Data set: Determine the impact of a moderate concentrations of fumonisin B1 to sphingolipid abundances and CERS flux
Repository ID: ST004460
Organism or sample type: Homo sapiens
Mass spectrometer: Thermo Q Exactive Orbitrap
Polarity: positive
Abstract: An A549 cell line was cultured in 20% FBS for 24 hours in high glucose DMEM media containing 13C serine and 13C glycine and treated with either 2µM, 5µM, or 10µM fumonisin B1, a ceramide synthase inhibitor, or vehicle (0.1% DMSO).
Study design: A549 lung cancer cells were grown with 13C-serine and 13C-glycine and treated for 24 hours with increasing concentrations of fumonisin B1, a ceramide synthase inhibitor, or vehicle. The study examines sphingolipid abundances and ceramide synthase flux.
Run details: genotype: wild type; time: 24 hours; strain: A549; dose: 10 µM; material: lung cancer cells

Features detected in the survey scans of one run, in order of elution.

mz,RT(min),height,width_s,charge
503.107,11.40,1.1e6,5,-
773.353,11.40,1.0e6,4,-
625.551,11.40,9.3e5,5,-
492.426,11.40,7.3e5,11,-
1621.127,11.40,6.1e5,7,-
823.588,11.40,6.1e5,4,-
663.454,11.40,6.0e5,9,-
1109.074,11.40,5.2e5,2,-
1598.128,11.41,8.3e5,4,1
404.388,11.41,8.2e5,2,-
489.415,11.41,7.6e5,6,-
934.629,11.41,7.5e5,5,-
737.569,11.41,6.9e5,6,-
591.571,11.41,6.4e5,8,-
741.656,11.41,5.8e5,4,-
1542.128,11.41,4.3e5,4,-
1275.095,11.42,9.2e5,6,1
578.523,11.42,7.8e5,7,-
878.567,11.42,6.9e5,5,-
503.431,11.42,6.1e5,3,-
865.805,11.42,5.7e5,6,-
1647.141,11.42,4.5e5,5,1
792.328,11.43,1.6e6,3,-
1589.136,11.43,1.2e6,6,1
822.585,11.43,1.0e6,8,-
840.575,11.43,1.0e6,4,-
702.543,11.43,7.8e5,8,-
831.525,11.43,5.8e5,5,-
519.513,11.43,4.6e5,5,-
559.494,11.43,4.1e5,5,-
804.575,11.43,4.0e5,5,-
1471.199,11.43,3.2e5,4,-
1522.108,11.43,1.3e6,6,-
760.340,11.43,1.0e6,3,-
538.556,11.43,7.7e5,5,-
608.597,11.43,5.8e5,4,-
805.577,11.43,5.1e5,6,-
1506.102,11.43,4.6e5,4,-
776.558,11.43,3.9e5,9,-
1476.100,11.44,1.1e6,6,1
754.252,11.44,9.6e5,4,-
1102.311,11.44,9.0e5,9,-
744.045,11.44,8.8e5,7,-
1635.142,11.44,7.6e5,5,1
624.507,11.44,6.5e5,5,-
752.028,11.44,6.5e5,4,-
926.818,11.44,4.7e5,9,-
1440.894,11.45,1.5e6,4,1
1482.904,11.45,1.2e6,5,-
903.596,11.45,8.8e5,6,-
772.575,11.45,7.6e5,7,-
755.038,11.45,6.7e5,6,-
804.328,11.45,5.9e5,4,-
703.548,11.45,5.7e5,6,-
569.300,11.45,5.4e5,17,-
1457.921,11.46,1.4e6,4,1
767.532,11.46,1.3e6,7,1
790.607,11.46,8.0e5,6,-
729.525,11.46,6.6e5,3,-
836.538,11.46,5.4e5,6,-
925.578,11.46,4.7e5,3,-
891.596,11.47,9.9e5,9,-
811.289,11.47,9.7e5,13,-
886.580,11.47,9.6e5,5,-
712.489,11.47,7.9e5,8,-
1624.145,11.47,7.5e5,6,-
1483.071,11.47,7.4e5,3,1
1120.309,11.47,5.0e5,3,-
1475.592,11.47,4.8e5,5,-
751.528,11.47,4.4e5,5,-
604.538,11.47,3.4e5,7,-
794.262,11.48,1.4e6,6,-
1486.081,11.48,1.3e6,7,1
909.626,11.48,1.1e6,7,-
1109.318,11.48,8.2e5,4,1
753.526,11.48,6.6e5,8,-
1425.063,11.49,1.1e6,6,-
796.261,11.50,1.1e6,6,1
887.584,11.50,9.2e5,2,1
752.523,11.50,8.8e5,7,-
757.330,11.50,5.9e5,4,-
757.543,11.50,5.4e5,5,-
1488.892,11.51,8.7e5,5,1
762.600,11.51,6.3e5,4,-
827.616,11.51,5.8e5,6,-
1237.814,11.51,5.0e5,4,1
1103.309,11.51,4.9e5,4,-
760.341,11.51,2.8e5,4,-
1263.831,11.52,1.1e6,6,1
1512.098,11.52,1.1e6,5,-
772.301,11.52,7.4e5,4,1
831.586,11.52,6.9e5,5,-
806.344,11.52,6.8e5,3,-
757.055,11.52,3.5e5,2,-
834.220,11.52,3.4e5,3,-
768.268,11.53,1.1e6,4,1
1551.131,11.53,8.5e5,9,-
880.589,11.53,5.5e5,6,-
517.447,11.53,5.3e5,16,-
844.525,11.53,4.4e5,3,-
